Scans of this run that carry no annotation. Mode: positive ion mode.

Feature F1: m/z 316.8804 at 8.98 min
> 50 % | 257.0600	270.9659
10–50 % | 126.8575	149.1455	157.9116	186.8874	192.0729	199.1410	202.1982	206.2189	209.1347	210.9020	212.9063	217.2447	234.7954	239.0162	240.9555	242.8339	244.0799	245.9755	255.1855	259.0910	261.0742	266.8070	284.9564	289.1635	298.9041	302.8605

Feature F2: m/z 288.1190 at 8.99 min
> 50 % | 70.0622	127.0802
10–50 % | 146.9463	154.9735	228.9813	231.0688
≤ 10 % | 71.8980	83.9878	109.1501	114.0597	115.9596	123.9940	130.0699	133.0690	135.0168	151.0695	162.8179	167.0540	186.9045	189.0704	198.8693	202.0593	212.0150	213.9921	218.1662	230.0330	253.0625	271.1387

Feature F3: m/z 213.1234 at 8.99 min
> 50 % | 116.0348
10–50 % | 66.9543	80.9559	102.8921	109.0468	120.9871	125.1498	135.0853	149.0048	154.0394
≤ 10 % | 65.0975	83.0156	87.9832	92.9046	94.9643	110.1105	111.1433	112.9932	122.9207	138.9511	157.1131	158.9699	162.9399	167.0241	168.9328	177.9879	195.0387	196.0803

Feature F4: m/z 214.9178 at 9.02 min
> 50 % | 71.9736	116.0039
10–50 % | 69.8885
≤ 10 % | 73.9761	94.9710	109.0757	132.9961	158.8332	176.8971	183.0453	198.0034

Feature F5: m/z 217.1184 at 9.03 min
> 50 % | 73.9067	115.9539
10–50 % | 69.8927
≤ 10 % | 84.0588	114.0690	155.0522	188.9699

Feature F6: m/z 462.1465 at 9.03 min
> 50 % | 358.9550
10–50 % | 148.9216	340.9090
≤ 10 % | 91.0965	166.9837	223.0479	224.9712	324.9410	340.2689	341.7171	342.8936	354.7095	357.8073	366.9770	428.9538

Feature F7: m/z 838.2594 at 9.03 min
> 50 % | 260.9738	334.9825
10–50 % | 80.9911	98.8797	172.9829
≤ 10 % | 162.9752	312.7527

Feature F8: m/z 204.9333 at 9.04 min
> 50 % | 83.9827	84.9572	141.0247	148.9261	158.8737	176.9846	188.1039
10–50 % | 71.0257	75.9032	81.9924	95.0174	103.0733	107.0124	114.8762	115.9987	118.0504	120.8750	123.9669	128.1277	129.1716	142.0844	143.1284	143.9832	145.0225	162.9994	171.9079	172.9022	187.0842

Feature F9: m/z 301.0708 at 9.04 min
> 50 % | 210.9329
10–50 % | 214.9609	228.9982
≤ 10 % | 130.8762	162.9439	171.9402	180.8838	183.9287	189.1308	190.0474	192.9408	199.9047	200.9875	202.8228	203.9941	207.8694	218.9391	222.9509	225.2826	237.1102	246.9045	255.0927	286.9685

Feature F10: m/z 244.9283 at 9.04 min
> 50 % | 84.0165	116.0451
10–50 % | 85.0462	98.9566	102.0992	130.8557	134.1793	139.1644	141.9980	144.0733	144.9490	159.0023	159.8566	181.0434	184.8767	186.7988	187.9963	203.2537	208.9893	210.0062	213.1571	226.9645
≤ 10 % | 69.9819	91.9967	129.9148	176.8338	200.1010	237.8771

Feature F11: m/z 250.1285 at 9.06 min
> 50 % | 204.0895
10–50 % | 58.9058	72.8819
≤ 10 % | 59.9780	84.9886	144.0350	144.9346	161.9751

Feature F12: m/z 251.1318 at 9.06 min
> 50 % | 158.8212	176.9154	204.9408
10–50 % | 57.8925	59.8902	72.9080	146.9168	186.9102	204.0556	232.8874
≤ 10 % | 60.9301	73.8764	102.9273	120.9820	128.9195	130.9225	140.9201	144.9425	158.1743	160.8693	163.0531	173.0344	190.9673	194.9759	206.9758	208.9917	218.8685	222.8060

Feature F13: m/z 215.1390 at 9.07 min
> 50 % | 71.9642	115.9402
10–50 % | 69.9300
≤ 10 % | 54.9193	71.0592	85.0914	198.0802

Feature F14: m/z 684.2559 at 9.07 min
> 50 % | 144.9160	162.8950
10–50 % | 84.9914	109.0223	126.9127	162.2031	181.0229
≤ 10 % | 224.7971	341.0269	358.8333	372.9941	384.2285	406.7356

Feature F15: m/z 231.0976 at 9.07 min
> 50 % | 69.9494	115.9217	196.0359
10–50 % | 87.9173	124.9921	170.9033
≤ 10 % | 71.0086	84.8734	100.0030	102.8652	110.0746	113.8753	126.1577	140.9628	141.9789	150.0278	150.9485	152.9532	157.0122	160.0678	167.1470	168.1846	171.7960	184.9728	189.0862	194.9124	196.9411	216.8109

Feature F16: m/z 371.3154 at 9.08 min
> 50 % | 100.9818	111.0313	128.9577	284.9441
10–50 % | 90.9120	146.9090	232.8567	268.7865
≤ 10 % | 70.8770	149.0852	167.0856	170.8945	200.8678	210.9520	222.9227	223.8680	237.8537	240.2448	242.1673	249.1950	255.9980	265.1050	273.0137	286.7368	292.7973	299.7900	302.7683	312.9110

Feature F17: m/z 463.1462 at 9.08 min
> 50 % | 359.9107
10–50 % | 90.9201	148.9749	166.9765	340.9624	341.8981	358.9164
≤ 10 % | 73.1032	147.8323	150.0478	167.9373	225.1762	225.8704	257.8938	288.8334	300.9830	317.8932	324.9968	326.0211	337.2090	339.7817	360.7548	363.7997	367.1740	370.2529	384.8523	418.7690	429.8829

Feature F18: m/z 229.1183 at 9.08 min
> 50 % | 69.9278	141.9370
≤ 10 % | 55.0528	72.0178	84.1159	99.0220	109.0564	117.9915	119.1234	138.0940	161.0628	183.1157

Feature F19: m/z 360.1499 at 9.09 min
> 50 % | 84.9179	126.8621	144.9254	162.8815
10–50 % | 91.0165	96.8751	240.1337	284.1723
≤ 10 % | 57.0771	68.9236	81.0383	98.9934	103.1131	105.0647	109.0321	115.0850	240.8956	241.9470	243.8547	245.1264	252.0376	258.9106	260.1832	266.0288	269.8693	281.1022	289.0725	299.9051

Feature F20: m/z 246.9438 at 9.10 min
> 50 % | 84.9221	158.8275	176.8343	183.1744
10–50 % | 71.8823	83.9202	101.9915	102.9740	118.0777	186.9404	194.8306	204.8425	215.0161	232.8101	246.9427
≤ 10 % | 86.0797	121.0364	129.1018	130.9956	138.1229	142.0690	143.0456	154.8804	159.8406	171.1389	176.1932	178.1159	201.0986

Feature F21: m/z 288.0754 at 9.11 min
> 50 % | 127.0614	217.1320
10–50 % | 95.0370	102.9525	109.0860	115.9953	128.9321	140.9659	146.8561	154.9152	168.9509	174.0650	197.8465	200.0551	212.0672	215.8808	218.0554	230.9284	269.9359	270.8951
≤ 10 % | 68.9851	92.8982	129.9813	170.9894	181.0543	188.0167	209.0867	212.9553

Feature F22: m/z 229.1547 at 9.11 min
> 50 % | 69.8980
10–50 % | 141.9473
≤ 10 % | 70.9629	83.8763	93.0673	96.8993	108.9847	114.0313	118.1128	124.0438	128.9540	132.8303	138.1062	169.1118	170.9875	174.9914	182.9314	197.0315

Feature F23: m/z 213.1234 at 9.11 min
> 50 % | 69.9419
10–50 % | 84.9028	116.1498
≤ 10 % | 80.9722	94.9057	102.8823	120.9265	135.0841	181.0747

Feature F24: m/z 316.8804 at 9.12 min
> 50 % | 226.9039	240.9936	256.9774
10–50 % | 139.9445	171.0051	173.0212	187.0286	192.8692	194.9538	200.8728	202.9579	204.8158	215.9928	218.9168	230.9382	236.9127	238.9849	241.9951	244.2059	253.0293	258.9237	267.0321	271.0725	272.9192	274.8600	285.0153	289.0475	303.1165

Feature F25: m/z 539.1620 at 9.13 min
> 50 % | 283.9772	299.9390	301.0349	302.0359
10–50 % | 149.0554	151.1118	168.9818	222.8872	224.0150	226.0358	232.8837	241.9216	280.9227	282.0643	282.9960	299.0753	330.3728	344.1834	346.8497	347.8979	361.6839	362.6566	417.0158	418.0439
≤ 10 % | 167.9149	364.6881	383.8425	398.8662

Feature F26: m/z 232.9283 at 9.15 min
> 50 % | 74.0134	84.9125	176.9944	187.0050
10–50 % | 69.9969	86.0864	100.1059	102.9380	115.1440	120.8555	128.9491	130.9425	140.9152	144.9630	146.9547	162.9858	171.0986	172.9610	188.9317	190.8991	194.8317	197.0973	205.0122	215.0247
≤ 10 % | 56.9332	83.9587	146.1929	152.0338

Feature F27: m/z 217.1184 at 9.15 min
> 50 % | 115.9557
10–50 % | 69.8924	73.9310
≤ 10 % | 55.9297	56.9155	113.9909	128.0931	153.0145	154.9809	170.9601	188.9045

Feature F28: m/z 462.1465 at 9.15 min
> 50 % | 358.8744
10–50 % | 90.9740	148.8990	224.9205	340.9553
≤ 10 % | 72.8996	167.0746	218.1023	223.0187	324.9963	342.9242	429.0486

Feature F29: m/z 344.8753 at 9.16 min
> 50 % | 171.1493	186.9068	188.9996
10–50 % | 115.9375	172.0205	184.8743	188.1145	203.0146	204.8207	212.9949	216.9742	224.0652	230.9979	232.9338	235.0288	239.0229	253.1277	255.0198	255.9467	283.0702	283.9831	284.9454	286.9340	289.0490	299.0966	309.1154	312.9215	327.9933

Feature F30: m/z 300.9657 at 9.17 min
> 50 % | 210.9368	228.9601
10–50 % | 170.9751	189.0102	192.9851	201.0467	215.0681	218.7972	254.8992	282.9329
≤ 10 % | 68.9787	139.0240	145.0017	171.8479	183.0757	185.0661	186.9934	189.9889	207.9079	224.1445	225.0983	230.7845	236.8359	240.9852	247.1432	258.1128	275.9211	286.8129

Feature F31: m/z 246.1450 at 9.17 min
> 50 % | 86.0352	100.0355	129.1201	200.1160	229.0801
10–50 % | 59.9616	68.9449	69.9835	71.9264	83.9744	84.8770	108.9647	117.9934	123.1274	130.1426	132.9520	141.0779	144.0249	145.9956	146.9657	151.0585	155.9541	170.0278	176.8092	185.0647	187.0178	189.0948	228.0851

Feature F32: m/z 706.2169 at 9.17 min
> 50 % | 260.9225	335.0572
10–50 % | 172.9826
≤ 10 % | 99.0283	108.8568	127.0003	162.8792	342.9183

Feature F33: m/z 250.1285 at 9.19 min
> 50 % | 204.0297
10–50 % | 57.9285	58.8888	72.9544
≤ 10 % | 84.8670	98.9896	144.9895	161.9919

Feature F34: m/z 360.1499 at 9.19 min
> 50 % | 84.9195
10–50 % | 96.9781	108.9499	126.9537	144.9116
≤ 10 % | 60.9896	68.9248	73.0191	86.9716	90.9794	98.9548	163.0194

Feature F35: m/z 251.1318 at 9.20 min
> 50 % | 158.8095	205.0139
10–50 % | 58.9019	59.8865	128.9403	146.9525	176.9163	186.8367	190.9358	194.9048	204.0054
≤ 10 % | 72.9189	102.8938	135.0074	140.9251	144.9552	148.9758	161.0607	162.9996	172.1538	172.9967	181.0511	188.9420	208.9453	214.9763	218.7913	223.0414	232.7618

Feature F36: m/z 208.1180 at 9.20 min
> 50 % | 100.0208	190.0645
10–50 % | 71.9676	85.9914	88.0752	112.0859	172.0013
≤ 10 % | 70.9375	84.0227	84.9478	95.9527	97.9925	109.0102	109.9548	113.0191	114.0318	116.0664	123.9536	125.9750	127.9379	130.0592	141.9881	144.0880	146.0116	151.9499	153.9775	157.0414	162.0782

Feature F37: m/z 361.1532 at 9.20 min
> 50 % | 84.9220
10–50 % | 85.9476	96.8891	97.9104	126.9372	128.0473	144.9643	145.8826
≤ 10 % | 56.9594	60.9027	68.9523	70.0542	70.9693	90.9782	98.9959	100.0522	109.0744	109.9623	162.9586	163.8586	186.8909	204.9357	222.8896	225.9269	231.1193	243.9996	254.0343	282.9110

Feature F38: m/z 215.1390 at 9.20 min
> 50 % | 71.9933	116.0475
10–50 % | 69.9031
≤ 10 % | 198.0475

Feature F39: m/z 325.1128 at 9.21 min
> 50 % | 84.8828
10–50 % | 68.8935	97.0635	98.9469	108.9704	127.0160	178.9888	202.9397	204.8584	230.9372	260.8770	264.9290
≤ 10 % | 119.0851	141.9626	145.0091	163.0035	170.9297	177.0450	187.0837	191.1871	214.9163	218.0380	238.9447	247.1052	248.8042	274.9652	278.9232	282.9144

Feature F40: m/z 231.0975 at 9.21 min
> 50 % | 69.9478	115.9953	196.0695
10–50 % | 84.8885	87.9176	125.0578	171.0197	188.9731
≤ 10 % | 72.9045	86.9453	99.0096	103.0589	110.1087	123.8862	126.1283	133.0938	136.0365	139.0392	142.0797	143.0290	144.0203	152.9378	168.0547	175.1631	196.9636	199.0338	213.0382	214.0464

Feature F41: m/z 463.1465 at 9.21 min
> 50 % | 342.0703	359.8705
10–50 % | 72.9998	90.9126	148.9372	149.9160	166.9287	300.9499	326.0241	341.0564	358.8392	402.9793
≤ 10 % | 91.9199	223.0618	223.8786	224.9452	272.9908	288.9120	319.1169	324.9619	330.9123	342.8645	343.8962	372.9719	374.4042	384.9593	387.0743	430.0027

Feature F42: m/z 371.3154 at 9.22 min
> 50 % | 100.8789	110.9982	128.9866	284.9781
10–50 % | 70.9320	72.8802	90.9978	147.0475	282.1399	293.3559	300.9885
≤ 10 % | 54.8921	82.9073	142.8287	149.0473	153.1540	203.0534	234.2915	270.0201	271.9792	280.9368	297.1542	299.3539	300.0069	304.1944	307.0750	309.0636	325.3835

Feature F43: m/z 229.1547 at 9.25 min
> 50 % | 141.9707
10–50 % | 69.9087
≤ 10 % | 57.9212	59.9732	113.9954	124.0171	125.9653	169.9840

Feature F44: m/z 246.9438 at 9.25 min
> 50 % | 84.9870	205.0063
10–50 % | 71.9246	83.9832	102.0810	102.9693	118.0435	124.0441	128.0187	130.9980	170.8314	179.0256	183.0151	186.9809	188.1502	188.9279	204.2543	214.8037	229.1064	232.7877
≤ 10 % | 81.9956	86.0857	99.9609	109.0878	129.0135	130.1693	194.2032	211.1952

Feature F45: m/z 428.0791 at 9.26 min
> 50 % | 242.9673	243.9018	261.0071	262.0359
10–50 % | 142.9471	158.8173	159.9450	170.8803	171.8489	183.0876	200.9692	202.0558	219.0340	219.9742	279.9314
≤ 10 % | 176.8449	183.9229	188.1344	189.1573	200.1956	231.1255	236.7506	239.0956	254.1340	264.7643	278.8487	308.0324	355.9152

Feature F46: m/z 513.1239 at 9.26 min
> 50 % | 230.9847
10–50 % | 188.9084	206.9241	242.9526	260.9998	283.9392	291.0482	320.7748	329.1624	333.0011	334.1877	390.6606	392.7372	396.4477	418.7523
≤ 10 % | 200.9744	219.0123	269.9765	287.2631	330.7670	341.3629	344.9970	350.9151	360.8586	368.0579	375.1210	389.2064	480.9129

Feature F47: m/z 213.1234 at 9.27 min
> 50 % | 69.9035
10–50 % | 115.9186
≤ 10 % | 95.0748	102.8844	135.0063

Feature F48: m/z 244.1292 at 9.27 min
> 50 % | 69.9123	173.0779
10–50 % | 69.0139	141.0600
≤ 10 % | 57.0139	79.0442	81.0525	94.9654	96.9839	98.0659	109.1036	112.8427	121.1070	125.9911	135.0627	145.0440	150.1619	153.1304	163.0258	163.9952	180.9091	184.8078	191.0922	198.2193	199.0831	206.0695	208.9091	241.8855

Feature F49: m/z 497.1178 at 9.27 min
> 50 % | 242.8877	260.9174	323.0171
10–50 % | 170.8603	200.9245	227.8711	232.9871	265.0711	278.9873	321.0414
≤ 10 % | 142.9270	159.0378	176.9144	189.0348	213.9256	215.0207	218.9989	231.0367	272.7730	282.3387	283.2025	302.8435	331.0801	338.8523	363.0351	367.0352	381.1282	399.1029

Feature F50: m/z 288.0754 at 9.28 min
> 50 % | 227.9651
10–50 % | 69.9573	184.0396	187.9831	197.9836	202.0918	209.9506	217.0965	245.8715
≤ 10 % | 113.9425	114.9107	126.9343	140.1386	141.0385	154.1168	155.0773	165.9884	169.9164	180.0163	182.0089	189.1015	205.9953	216.0836	224.0234	231.0643	239.9015	241.9559	260.0731

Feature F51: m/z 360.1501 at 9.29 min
> 50 % | 84.9506	144.9448
10–50 % | 96.9554	108.9543	126.9278
≤ 10 % | 60.9361	68.9396	81.0385	90.9935	99.0121	115.0188	162.9557

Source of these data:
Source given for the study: grassland soil
Acquired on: Orbitrap Fusion
Preparation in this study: Soil extracted with water; analysed by LC-MS on an Orbitrap Fusion.
Study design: Water extract of grassland soil from a prairie biological station was analysed by LC-MS as a tutorial dataset.
This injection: extract: water; setting: prairie grassland; material: soil; method: Orbitrap Fusion
Data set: Konza Prairie soil LCMS analysis
Accession: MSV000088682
